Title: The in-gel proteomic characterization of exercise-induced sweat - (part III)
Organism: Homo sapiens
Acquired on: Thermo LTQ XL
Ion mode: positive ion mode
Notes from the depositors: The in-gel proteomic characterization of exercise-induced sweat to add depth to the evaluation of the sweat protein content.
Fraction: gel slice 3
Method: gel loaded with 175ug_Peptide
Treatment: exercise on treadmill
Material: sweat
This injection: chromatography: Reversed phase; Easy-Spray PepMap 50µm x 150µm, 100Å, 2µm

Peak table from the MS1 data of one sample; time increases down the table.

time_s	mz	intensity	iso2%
1449	357.178	3.6e4	-
1449	1056.534	3.2e4	-
1449	575.280	2.8e4	-
1449	1181.490	2.8e4	-
1449	400.220	2.8e4	-
1449	1203.471	2.4e4	-
1458	443.041	1.6e5	15
1458	1151.530	3.7e4	21
1458	625.331	2.6e4	-
1458	1165.519	2.6e4	-
1494	385.136	2.7e4	-
1494	846.433	2.7e4	-
1494	388.256	2.7e4	-
1514	366.140	5.8e5	-
1514	1171.444	7.4e4	-
1514	1341.576	6.4e4	29
1514	1163.782	5.6e4	-
1514	1178.772	4.1e4	-
1514	528.193	3.6e4	-
1514	1189.415	3.4e4	-
1514	1336.028	3.1e4	-
1514	1197.078	3.0e4	-
1514	1179.438	2.4e4	-
1514	1868.761	2.4e4	-
1524	657.236	6.7e5	5
1524	1487.635	7.8e4	35
1524	1417.055	6.8e4	-
1524	1599.621	5.7e4	-
1524	1164.785	4.4e4	-
1524	1756.660	3.8e4	-
1524	1745.170	3.7e4	-
1524	819.289	3.6e4	-
1524	1757.164	2.7e4	-
1524	1184.092	2.6e4	-
1533	842.511	2.9e6	10
1533	864.492	2.8e5	7
1533	472.288	6.0e4	-
1533	866.469	5.1e4	-
1533	886.475	5.0e4	-
1533	672.405	3.6e4	-
1533	571.357	3.2e4	-
1533	836.431	3.2e4	-
1533	1102.584	2.5e4	-
1533	828.403	2.4e4	-
1542	782.384	6.8e5	7
1542	804.366	1.6e5	-
1542	685.231	4.4e4	-
1542	895.422	3.7e4	-
1542	743.442	2.6e4	-
1542	385.256	2.3e4	-
1551	1023.476	2.3e4	-
1560	685.436	2.2e5	-
1560	990.484	1.3e5	11
1596	557.341	7.3e4	-
1606	761.432	1.9e5	-
1606	565.310	1.3e5	-
1606	1090.555	1.0e5	-
1606	402.247	9.6e4	-
1606	778.391	8.1e4	-
1643	879.938	1.5e5	-
1643	508.204	3.8e4	-
1643	589.262	2.6e4	-
1652	1153.607	3.4e4	-
1652	490.194	2.4e4	-
1688	628.306	5.1e5	-
1688	430.230	3.6e5	-
1688	855.433	3.2e5	8
1688	685.436	2.4e5	-
1688	515.221	2.2e5	-
1688	556.321	2.1e5	-
1688	385.220	1.2e5	-
1688	501.267	1.1e5	-
1688	783.448	1.1e5	-
1688	954.466	1.0e5	-
1688	1053.534	1.0e5	12
1688	443.237	9.9e4	-
1688	454.205	9.8e4	-
1688	353.158	9.1e4	14
1688	525.242	7.7e4	-
1688	741.390	7.4e4	-
1688	397.220	7.3e4	-
1688	1152.603	7.0e4	-
1688	400.194	7.0e4	-
1688	368.194	6.5e4	-
1688	909.444	6.4e4	-
1688	796.396	6.4e4	-
1688	725.358	6.1e4	-
1688	1136.572	6.0e4	-
1688	553.273	5.9e4	-
1688	1194.122	5.8e4	-
1688	980.517	5.5e4	-
1688	629.326	5.4e4	-
1688	751.374	5.3e4	-
1688	485.283	5.2e4	-
1688	624.311	5.1e4	-
1688	425.215	5.1e4	-
1688	426.210	5.0e4	-
1688	416.299	4.9e4	-
1688	881.449	4.6e4	-
1688	424.194	4.4e4	-
1688	383.168	4.4e4	-
1688	796.416	4.4e4	-
1688	383.229	4.3e4	-
1688	853.418	4.3e4	-
1688	838.407	4.2e4	-
1688	496.288	4.2e4	-
1688	669.405	4.1e4	-
1688	1207.646	4.1e4	-
1688	766.386	4.1e4	-
1688	381.214	3.9e4	-
1688	891.433	3.9e4	-
1688	442.241	3.8e4	-
1688	372.200	3.8e4	-
1688	611.279	3.7e4	-
1688	723.379	3.7e4	-
1688	498.195	3.6e4	-
1688	517.346	3.5e4	-
1688	1235.640	3.3e4	-
1688	513.278	3.3e4	-
1688	353.219	3.3e4	-
1688	652.342	3.1e4	-
1688	357.225	3.1e4	-
1688	952.487	3.1e4	-
1688	412.220	3.0e4	-
1688	1008.513	2.8e4	-
1688	612.300	2.7e4	-
1688	724.411	2.6e4	-
1688	1223.560	2.5e4	-
1688	821.380	2.5e4	-
1688	766.422	2.4e4	-
1688	1118.561	2.3e4	-
1688	1108.577	2.3e4	-
1688	679.390	2.3e4	-
1688	612.347	2.3e4	-
1697	974.959	1.5e5	-
1697	985.950	4.5e4	-
1697	846.433	3.0e4	-
1697	993.932	2.8e4	-
1697	1001.918	2.8e4	-
1743	974.443	5.0e5	-
1743	975.946	1.0e5	-
1743	397.172	4.6e4	-
1743	985.434	4.5e4	-
1743	388.256	3.4e4	-
1743	1160.608	2.9e4	-
1743	942.443	2.3e4	-
1752	1104.501	6.2e5	13
1752	557.341	4.2e5	3
1752	1217.586	4.1e5	16
1752	975.461	3.1e5	10
1752	846.415	2.4e5	5
1752	717.372	2.1e5	5
1752	1451.687	1.6e5	-
1752	1086.491	9.1e4	11
1752	540.314	8.2e4	-
1752	389.251	5.7e4	-
1752	372.177	5.2e4	-
1752	460.288	5.2e4	-
1752	388.136	4.3e4	-
1752	957.448	3.6e4	-
1752	372.225	3.1e4	-
1752	700.346	2.5e4	-
1752	477.235	2.4e4	-
1752	419.124	2.4e4	-
1752	501.220	2.4e4	-
1770	1276.636	4.6e4	20
1780	974.489	1.9e5	11
1780	1090.555	4.3e4	17
1780	996.471	2.5e4	-
1843	1370.227	3.7e4	-
1843	1438.254	2.5e4	-
1852	1321.876	9.7e4	-
1852	1321.541	8.3e4	-
1852	1322.209	7.5e4	-
1852	512.198	3.9e4	-
1852	1653.190	3.6e4	-
1852	1572.164	2.8e4	-
1871	761.431	1.1e6	7
1871	1090.555	5.8e5	14
1871	961.512	5.2e5	11
1871	890.474	3.7e5	10
1871	758.384	2.9e5	-
1871	426.214	2.5e5	4
1871	555.257	2.1e5	-
1871	565.310	1.9e5	-
1871	398.219	1.5e5	21
1871	1276.635	1.5e5	24
1871	402.247	1.3e5	-
1871	626.294	1.2e5	-
1871	755.337	1.1e5	-
1871	360.193	1.0e5	-
1871	1072.545	9.3e4	13
1871	664.378	8.2e4	-
1871	769.375	6.9e4	-
1871	527.262	6.6e4	-
1871	598.299	5.3e4	-
1871	744.405	5.1e4	-
1871	408.204	4.5e4	-
1871	369.178	4.1e4	-
1871	387.167	4.0e4	-
1871	777.358	3.8e4	-
1871	872.464	3.4e4	-
1871	385.220	3.2e4	-
1871	1735.740	3.0e4	-
1871	459.261	2.9e4	-
1871	780.367	2.7e4	-
1871	727.342	2.6e4	-
1871	796.333	2.5e4	-
1871	440.215	2.4e4	-
1880	1515.762	1.1e5	38
1880	472.215	6.8e4	-
1880	1002.585	5.6e4	-
1880	391.198	3.8e4	-
1880	1024.567	3.5e4	-
1880	1755.727	2.9e4	-
1880	1118.517	2.8e4	-
1926	1006.522	4.9e4	-
1926	1028.505	2.6e4	-
1935	557.341	1.4e5	-
1953	1589.305	3.5e4	-
1963	1540.618	6.7e4	-
1963	1540.952	6.5e4	-
1963	1540.284	5.1e4	-
1972	366.140	8.4e5	-
1972	657.236	7.7e5	5
1972	1418.238	1.5e5	-
1972	528.193	6.3e4	-
1972	1798.737	5.8e4	-
1972	1653.190	5.8e4	-
1972	819.289	4.6e4	-
1972	1321.873	3.0e4	-
1972	1426.233	3.0e4	-
1972	1470.624	2.9e4	-
1972	1322.207	2.8e4	-
1972	1549.615	2.6e4	-
1972	1389.597	2.4e4	-
1972	1443.873	2.3e4	57
1982	966.446	7.7e5	-
1982	1472.938	8.0e4	-
1982	1881.791	6.3e4	-
1982	1881.289	6.3e4	-
1982	1427.570	5.0e4	-
1982	1481.267	4.1e4	77
1982	388.256	3.8e4	-
1982	1735.742	3.8e4	-
1982	1321.539	3.5e4	-
1982	1736.241	3.5e4	-
1982	1480.600	3.3e4	-
1982	1572.162	3.3e4	-
1982	718.374	3.2e4	-
1982	1208.555	3.0e4	-
1982	1655.217	2.9e4	-
1982	1717.712	2.8e4	-
1982	1498.905	2.7e4	-
1991	1233.564	1.0e6	20
1991	350.135	3.8e5	-
1991	1482.938	5.8e4	-
1991	545.016	5.1e4	-
1991	1480.934	4.0e4	-
1991	685.231	3.9e4	-
1991	1480.266	2.5e4	-
1991	1472.152	2.5e4	-
2039	1200.080	9.3e4	-
2039	1020.538	5.1e4	-
2067	1474.269	3.7e4	-
2077	1104.469	3.4e4	-
2086	1692.349	4.0e4	-
2086	1418.570	3.6e4	-
2086	1540.617	3.2e4	-
2086	1540.284	2.5e4	-
2086	1693.018	2.4e4	-
2095	403.231	1.8e5	-
2095	1106.058	1.7e5	-
2095	663.383	1.3e5	-
2095	516.314	1.2e5	-
2095	1091.550	9.8e4	18
2095	791.442	7.7e4	-
2095	1220.593	5.6e4	-
2095	1117.049	4.9e4	-
2095	920.485	4.8e4	-
2095	1120.566	4.7e4	-
2095	430.157	3.7e4	-
2095	1540.952	3.0e4	-
2095	429.173	2.8e4	-
2095	558.216	2.5e4	-
2095	1646.981	2.4e4	-
2104	779.369	7.8e5	6
2104	878.438	5.0e5	9
2104	551.258	4.1e5	2
2104	437.215	2.6e5	-
2104	409.220	2.1e5	-
2104	677.399	1.9e5	-
2104	664.342	1.7e5	6
2104	991.522	1.5e5	10
2104	666.285	1.4e5	-
2104	480.221	1.1e5	-
2104	850.443	9.6e4	10
2104	523.263	9.2e4	-
2104	438.174	7.8e4	-
2104	636.347	7.0e4	-
2104	506.236	6.8e4	-
2104	375.203	4.5e4	-
2104	762.343	4.5e4	-
2104	412.147	3.9e4	-
2104	1177.587	3.9e4	18
2104	765.354	3.8e4	-
2104	372.152	3.0e4	-
2104	1646.650	2.7e4	-
2104	381.152	2.6e4	-
2104	609.263	2.5e4	-
2104	707.384	2.4e4	-
2104	534.231	2.4e4	-
2104	454.241	2.3e4	-
2113	1425.232	6.8e4	-
2113	1425.566	6.0e4	-
2113	1425.900	4.4e4	-
2122	690.358	4.6e4	-
2149	545.016	9.8e4	17
2178	1415.894	3.8e4	-
2178	1416.228	2.5e4	-
2196	991.523	7.7e4	-
2196	1120.565	5.9e4	-
2196	1291.630	2.8e4	-
2206	971.474	7.4e4	-
2206	1420.674	4.1e4	-
2206	1177.587	2.5e4	-
2224	1408.739	4.0e6	30
2224	668.362	1.5e6	5
2224	1045.558	1.2e6	17
2224	505.298	1.1e6	3
2224	781.447	1.0e6	7
2224	944.511	9.9e5	13
2224	404.251	8.7e5	-
2224	1430.721	7.1e5	31
2224	447.224	5.9e5	-
2224	378.203	5.6e5	-
2224	1245.675	5.3e5	23
2224	465.235	5.3e5	-
2224	715.864	4.3e5	-
2224	1158.643	4.3e5	21
2224	360.193	3.7e5	-
2224	723.846	3.5e5	-
2224	704.873	2.6e5	-
2224	435.224	2.2e5	-
2224	726.855	1.8e5	-
2224	407.230	1.7e5	-
2224	716.852	1.6e5	-
2224	364.188	1.5e5	-
2224	419.230	1.5e5	-
2224	610.288	1.4e5	-
2224	734.837	1.4e5	-
2224	1067.541	1.3e5	-
2224	1267.658	1.3e5	21
2224	731.832	1.2e5	-
2224	437.240	1.1e5	-
2224	541.266	1.1e5	-
2224	487.288	1.1e5	-
2224	417.214	1.1e5	-
2224	628.299	1.0e5	-
2224	1463.661	9.6e4	-
2224	742.823	9.6e4	-
2224	440.219	8.6e4	-
2224	359.193	8.3e4	-
2224	1027.549	7.8e4	-
2224	728.345	7.8e4	-
2224	578.319	7.7e4	-
2224	600.304	7.5e4	-
2224	1227.665	7.3e4	11
2224	491.287	7.2e4	-
2224	650.351	6.9e4	-
2224	1180.626	6.9e4	-
2224	598.288	6.5e4	-
2224	522.256	6.3e4	-
2224	741.383	6.0e4	-
2224	966.493	5.9e4	-
2224	1298.673	5.7e4	-
2224	1452.704	5.7e4	-
2224	582.293	5.6e4	-
2224	520.313	5.5e4	-
2224	1433.705	5.2e4	-
2224	1461.650	5.2e4	-
2224	560.309	5.2e4	-
2224	681.325	5.2e4	-
2224	699.336	5.1e4	-
2224	763.436	4.5e4	-
2224	580.278	4.4e4	-
2224	737.846	4.3e4	-
2224	712.824	4.3e4	-
2224	642.314	4.2e4	-
2224	548.309	4.2e4	-
2224	803.429	4.2e4	-
2224	694.839	3.9e4	-
2224	743.325	3.8e4	-
2224	812.421	3.6e4	-
2224	421.209	3.6e4	-
2224	1448.693	3.4e4	-
2224	723.372	3.4e4	-
2224	731.328	3.4e4	-
2224	743.812	3.2e4	-
2224	695.868	3.2e4	-
